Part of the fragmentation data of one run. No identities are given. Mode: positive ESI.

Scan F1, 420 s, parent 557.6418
strong (>30%): 557.641
medium (5-30%): 81.105 89.097 95.125 109.146
weak (<5%): 79.089 80.089 83.120 87.080 93.110 115.126 119.137 121.151 132.145 133.146 147.182 149.193 177.190 195.176 542.694 555.552 555.600

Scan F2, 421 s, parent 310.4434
strong (>30%): 81.103 97.105 100.118 107.130 109.147 114.142 121.153 128.159 129.164 135.177 149.195
medium (5-30%): 84.114 85.099 93.109 95.129 119.109 133.141 156.201 157.200 163.214 213.271 257.784

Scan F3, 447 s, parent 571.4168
strong (>30%): 569.402
medium (5-30%): 571.416

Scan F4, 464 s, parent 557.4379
strong (>30%): 557.439
medium (5-30%): 555.387
weak (<5%): 227.201

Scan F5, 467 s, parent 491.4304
strong (>30%): 89.058 133.085 311.294
medium (5-30%): 177.113 195.122 239.150 312.297 313.305 491.428
weak (<5%): 85.098 90.064 97.100 99.116 107.070 113.136 134.087 141.165 151.098 155.180 253.289 297.314

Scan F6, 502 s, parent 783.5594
strong (>30%): 783.560
medium (5-30%): 171.138 227.200 283.262 311.294
weak (<5%): 95.084 117.090 143.105 172.141 184.071 199.170 228.204 255.231 256.240 284.268 309.279 310.284 312.298 501.304 779.612 780.618 781.623

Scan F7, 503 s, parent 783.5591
strong (>30%): 227.200 283.263 311.295 783.560
medium (5-30%): 171.137 228.205 312.300 780.616
weak (<5%): 99.079 123.117 157.125 172.139 184.074 199.171 200.172 255.233 284.266 309.278 310.284 501.299 779.612 781.620

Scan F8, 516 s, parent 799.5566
strong (>30%): 799.557
medium (5-30%): 227.198 255.233 283.264 545.329 573.359
weak (<5%): 117.091 228.206 256.234 284.269 309.281 311.299 363.159 485.296 487.324 517.302 546.235 546.336 574.366 657.420 796.606 797.616

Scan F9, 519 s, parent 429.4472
strong (>30%): 165.119 429.446
medium (5-30%): 149.121 163.139 177.121 191.138 205.156 219.174 427.474
weak (<5%): 81.084 109.120 121.121 135.105 137.121 139.099 145.126 166.122 176.110 187.143 187.179 203.145 233.197

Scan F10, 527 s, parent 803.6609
strong (>30%): 255.231 283.263
medium (5-30%): 199.169 227.200 284.266 311.294
weak (<5%): 173.151 256.235 309.279 312.296 801.552

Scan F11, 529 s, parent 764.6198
strong (>30%): 227.200 255.231 764.624
medium (5-30%): 171.138 199.169 228.203 256.235 283.263 311.294
weak (<5%): 172.140 284.266 309.280 312.296

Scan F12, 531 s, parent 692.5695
strong (>30%): 227.201 255.232
medium (5-30%): 228.203 256.236 692.570
weak (<5%): 199.170 283.265 497.345

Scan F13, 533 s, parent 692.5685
strong (>30%): 227.201 255.232 692.568
medium (5-30%): 199.169 228.203 256.235 283.263
weak (<5%): 200.173 229.210 284.266 469.308

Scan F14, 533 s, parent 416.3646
strong (>30%): 151.075 416.365
medium (5-30%): 122.072 123.081 150.067 152.080 191.107 205.121
weak (<5%): 135.082 164.083 177.090 414.383

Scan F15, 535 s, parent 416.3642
strong (>30%): 151.075 416.365
medium (5-30%): 123.079 150.066 152.079 177.091 191.105 205.123
weak (<5%): 121.066 122.072 135.079 149.095 163.075 164.083 173.094 176.081 192.107 414.409

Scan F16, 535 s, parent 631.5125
strong (>30%): 227.200 255.231
medium (5-30%): 228.204 256.235

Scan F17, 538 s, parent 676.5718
strong (>30%): 227.202 255.232 676.574
medium (5-30%): 171.137 199.169 228.205 256.234 283.264 311.295
weak (<5%): 95.084 229.202 257.235 284.267

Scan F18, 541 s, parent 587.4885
strong (>30%): 227.200 255.231
medium (5-30%): 228.205 256.236
weak (<5%): 199.170 283.264

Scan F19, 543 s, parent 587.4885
strong (>30%): 227.200 255.232
medium (5-30%): 199.168 228.203 256.234 283.263
weak (<5%): 95.085 284.264 311.295 474.316

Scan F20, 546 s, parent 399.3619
strong (>30%): 97.063 109.064 399.363
medium (5-30%): 95.084 123.080 381.354
weak (<5%): 97.102 98.066 109.104 110.067 119.086 121.099 131.082 137.135 147.117 159.118 171.107 233.187 277.283 339.317 382.342 397.366

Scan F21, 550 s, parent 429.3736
strong (>30%): 165.090 429.373
medium (5-30%): 121.065 137.096 163.110 164.082 166.093 175.112 177.092 191.105 205.123 219.135 289.216 427.400
weak (<5%): 95.084 119.084 136.088 149.094 177.129 187.110 192.110 203.105

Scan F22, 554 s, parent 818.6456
strong (>30%): 227.200 309.279 814.611
medium (5-30%): 228.204 310.282 311.295 815.612
weak (<5%): 283.261 312.296 816.619

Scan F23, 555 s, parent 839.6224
strong (>30%): 839.622
medium (5-30%): 227.199 255.232 283.263 310.281 836.684 837.678
weak (<5%): 199.168 228.206 256.232 284.266 309.280 311.293 312.288 340.328 557.364 639.444 835.667

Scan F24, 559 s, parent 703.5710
strong (>30%): 227.199 255.231 283.263
medium (5-30%): 228.202 256.235 284.266
weak (<5%): 199.167 311.294

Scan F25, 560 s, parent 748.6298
strong (>30%): 227.200 255.231 283.264 748.626
medium (5-30%): 199.173 256.235 284.267 309.280 310.285 746.621
weak (<5%): 81.069 85.100 189.095 205.118 228.203 233.174 285.269 311.295 312.299 339.328 551.382 745.527

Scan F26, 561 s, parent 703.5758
strong (>30%): 227.201 255.234 283.266
medium (5-30%): 199.171 228.204 284.268 311.295 312.308
weak (<5%): 150.136 167.141 203.184 221.235 253.769 256.232 286.141 311.229 368.174 416.345 671.974

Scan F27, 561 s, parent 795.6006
strong (>30%): 795.604
medium (5-30%): 255.236 312.300 792.661
weak (<5%): 117.091 177.112 199.173 227.205 228.206 283.261 309.291 310.291 311.295 416.279 469.332 485.310 539.373 791.536 791.639 792.561 793.514 793.665

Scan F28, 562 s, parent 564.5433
strong (>30%): 264.271 546.530
medium (5-30%): 252.272 262.254 263.266 265.276 282.282 283.284 310.315 516.517 528.529 547.532 561.327
weak (<5%): 95.086 205.132 280.267 327.336 548.533 561.363 561.511 562.368 562.496

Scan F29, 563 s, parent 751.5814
strong (>30%): 751.581
medium (5-30%): 227.206 283.271 748.634
weak (<5%): 81.033 111.853 133.110 166.099 175.138 199.170 228.201 255.235 284.270 309.281 311.309 509.335 552.422 573.478 748.533 748.583 749.474 749.654

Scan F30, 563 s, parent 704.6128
strong (>30%): 227.203 255.233 283.266 704.608
medium (5-30%): 81.069 109.101 165.164 190.129 221.124 228.209 284.269 308.966 311.295 312.302 313.309 322.176 332.906 350.172 462.297 701.396 701.525 701.585

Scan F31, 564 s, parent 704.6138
strong (>30%): 227.204 255.237 283.268 704.614
medium (5-30%): 188.111 200.171 228.204 242.227 284.278 310.291 702.005
weak (<5%): 98.986 126.130 137.134 161.094 165.091 185.152 199.182 242.204 265.252 278.220 309.290

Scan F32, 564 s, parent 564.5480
strong (>30%): 264.273 546.532
medium (5-30%): 247.249 252.273 262.259 265.276 282.283 516.536 528.525 547.523 548.559
weak (<5%): 82.066 98.106 107.052 108.083 109.104 133.108 155.083 279.248 281.078 296.182 561.387

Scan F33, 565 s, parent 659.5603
strong (>30%): 227.206 255.239 283.270
medium (5-30%): 228.208 284.273 311.303
weak (<5%): 95.085 133.031 199.177 256.239 309.289 657.386 657.467

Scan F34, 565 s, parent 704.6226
strong (>30%): 227.207 255.238 283.270 704.620
medium (5-30%): 217.204 223.220 228.206 256.243 257.236 258.240 284.270 285.275 287.262 309.291 310.293 311.299 312.307 347.338 371.686 563.515 701.546 702.629

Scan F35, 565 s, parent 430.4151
strong (>30%): 430.415
medium (5-30%): 81.067 85.102 95.089 105.069 123.108 135.117 136.089 147.119 173.102 200.144 311.193 397.388 401.354 428.442
weak (<5%): 95.049 109.100 111.119 131.087 187.147 288.273 428.403

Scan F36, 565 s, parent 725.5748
strong (>30%): 725.569
medium (5-30%): 227.208 311.300 721.599 722.621
weak (<5%): 165.091 165.169 177.057 255.233 309.291 317.330 335.282 363.329 441.282 483.520 496.401 497.362 525.387 526.401 723.528 723.625 723.726

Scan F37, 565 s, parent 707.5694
strong (>30%): 707.565
medium (5-30%): 704.618 705.629
weak (<5%): 98.108 117.090 121.103 163.155 165.099 227.205 228.209 255.230 283.273 284.279 310.297 312.305 315.261 404.327 537.505 686.683 696.619 704.519 705.578

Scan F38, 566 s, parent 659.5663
strong (>30%): 227.209 255.239 283.271
medium (5-30%): 199.177 228.212 284.271 311.301 312.302 327.299 657.569
weak (<5%): 89.059 95.085 133.087 135.120 172.117 175.137 186.096 240.926 255.084 256.243 309.269 356.267

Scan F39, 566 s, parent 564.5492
strong (>30%): 264.277 282.288 546.538
medium (5-30%): 109.105 265.284 528.526 547.539 561.310
weak (<5%): 83.069 110.097 147.109 245.245 252.268 263.266 301.300 311.306 324.278 327.337 496.370 529.489 561.478 562.514

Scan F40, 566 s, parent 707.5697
strong (>30%): 707.568
medium (5-30%): 704.623
weak (<5%): 117.092 143.140 177.120 227.208 228.210 255.238 283.277 284.277 305.271 309.283 310.291 311.304 338.274 425.295 529.520 679.570 695.572 704.525 705.509 705.623

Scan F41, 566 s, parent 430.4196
strong (>30%): 430.419
medium (5-30%): 108.092 110.107 119.086 136.072 137.135 143.084 147.124 149.099 149.142 161.138 163.162 165.096 173.136 185.144 213.156 221.235 249.252 257.239 346.291 415.273 428.411

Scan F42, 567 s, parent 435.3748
strong (>30%): 98.987
medium (5-30%): 116.997
weak (<5%): 85.101 123.119 137.128 149.097 161.145 169.206 173.136 180.075 199.153 203.203 212.150 433.387

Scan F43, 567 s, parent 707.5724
strong (>30%): 707.570
medium (5-30%): 283.275 704.630
weak (<5%): 173.087 227.197 229.212 244.181 255.242 260.178 271.132 284.274 305.170 311.301 313.279 399.277 563.523 703.517 704.524 704.581 705.049 705.458 705.627

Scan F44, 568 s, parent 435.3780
strong (>30%): 98.987
medium (5-30%): 116.999
weak (<5%): 85.108 170.186 199.184 308.256 433.419

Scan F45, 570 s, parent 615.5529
strong (>30%): 227.213 255.246 283.279
medium (5-30%): 228.217 256.252 284.282 311.323
weak (<5%): 81.035 85.106 89.062 113.065 123.124 203.153 218.784 282.807 333.305 387.370 434.335 492.441 503.417 613.370 613.603

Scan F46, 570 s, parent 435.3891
strong (>30%): 98.990
medium (5-30%): 116.999
weak (<5%): 98.112 240.181 282.242 433.303

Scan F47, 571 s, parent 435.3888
strong (>30%): 98.989
medium (5-30%): 99.122 117.004 252.185 283.271 388.319 433.457

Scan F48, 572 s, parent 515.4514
strong (>30%): 143.025
medium (5-30%): 89.011 105.010 115.028 133.041 329.205 329.235 500.461 513.499
weak (<5%): 81.071 85.106 100.039 144.028 146.892 159.022 161.035 162.041 182.129 271.265 275.216 287.199 301.243

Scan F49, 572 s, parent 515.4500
strong (>30%): 143.026
medium (5-30%): 89.010 115.032 145.022 161.040 329.234 512.480
weak (<5%): 97.104 105.008 107.021 116.033 117.106 123.130 133.040 144.032 157.107 162.042 231.232 302.244 346.251 347.250 512.449

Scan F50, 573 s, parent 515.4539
strong (>30%): 143.028
medium (5-30%): 89.013 115.031 144.030 161.038 329.238
weak (<5%): 85.103 91.044 99.124 105.004 128.073 145.025 165.104 285.296 330.241 331.242 495.451 513.316

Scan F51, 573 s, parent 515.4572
strong (>30%): 143.028
medium (5-30%): 89.013 115.030 161.040 329.245
weak (<5%): 91.052 133.040 144.032 145.031 162.045 198.103 497.527

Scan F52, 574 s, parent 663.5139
strong (>30%): 327.107 383.177 439.242 495.310 607.448 608.446 663.513
medium (5-30%): 384.179 440.245 496.312 497.310 551.373 552.386 660.544
weak (<5%): 147.127 251.064 252.069 457.250 495.652 607.333 607.368 661.424

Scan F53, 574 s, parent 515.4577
strong (>30%): 143.027
medium (5-30%): 85.106 89.011 120.092 142.922 144.031 161.037
weak (<5%): 82.072 115.034 145.021 169.209 330.241 332.243 332.329 469.370 513.235

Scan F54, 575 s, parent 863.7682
strong (>30%): 227.221 255.257 283.290 311.325
medium (5-30%): 228.223 229.233 256.258 284.294 312.325
weak (<5%): 81.078 93.072 299.279 356.329 403.341 742.700

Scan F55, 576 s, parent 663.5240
strong (>30%): 327.112 439.249 495.317 551.388 607.453 608.458 663.524
medium (5-30%): 251.074 383.180 384.185 440.253 496.322 552.384 609.457
weak (<5%): 175.037 252.078 307.144 328.113

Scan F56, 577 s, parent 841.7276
strong (>30%): 841.730
weak (<5%): 228.229 255.257 283.295 284.297 311.327 586.458 837.697 837.782 838.778 839.706

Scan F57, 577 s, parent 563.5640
strong (>30%): 81.078 83.093 95.094 97.111 147.134 149.150 151.130 161.147 163.164 185.165 221.250 245.250 263.262 265.280
medium (5-30%): 93.077 99.090 121.114 135.129 175.167 247.273 283.295 548.599

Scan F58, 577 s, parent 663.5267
strong (>30%): 327.113 383.181 439.252 495.319 551.386 607.456 663.523
medium (5-30%): 175.149 178.105 185.158 235.063 251.075 328.112 329.135 329.271 422.862 440.253 441.261 496.327 552.387 553.398 608.458

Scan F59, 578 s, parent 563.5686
strong (>30%): 81.079 97.111 119.100 185.170 221.251 245.254 263.265 264.270 265.277 282.310
medium (5-30%): 85.110 93.079 95.094 109.110 111.125 135.127 143.121 179.162 189.185 193.222 199.193 560.446

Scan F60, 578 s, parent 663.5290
strong (>30%): 327.113 383.181 439.253 495.318 607.458 608.455 663.529
medium (5-30%): 75.106 93.077 147.133 162.158 252.074 284.304 328.125 385.183 432.419 440.253 496.083 496.321 551.396 552.434 609.452

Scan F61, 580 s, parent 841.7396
strong (>30%): 841.742
weak (<5%): 227.229 228.231 255.266 256.264 283.303 311.330 312.339 313.339 837.790 838.788

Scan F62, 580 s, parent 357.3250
strong (>30%): 357.327
medium (5-30%): 92.070 95.096 121.092 121.110 123.133 161.152 163.167 169.126 193.148 195.164 197.154 200.182 203.210 207.163 209.171 235.194 249.215 323.281
weak (<5%): 189.187

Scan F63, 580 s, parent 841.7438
strong (>30%): 841.744
weak (<5%): 227.229 228.229 255.258 311.333 312.341 557.455 784.761 837.804 838.792 839.789 839.865 840.193

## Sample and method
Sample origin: Homo sapiens
MS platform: maXis
Study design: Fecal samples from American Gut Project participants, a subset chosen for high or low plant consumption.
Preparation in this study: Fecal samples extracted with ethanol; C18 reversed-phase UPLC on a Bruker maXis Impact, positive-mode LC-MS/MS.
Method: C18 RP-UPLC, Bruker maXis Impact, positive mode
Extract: ethanol
Material: feces
Dataset: AGP high/low plant consumption subset
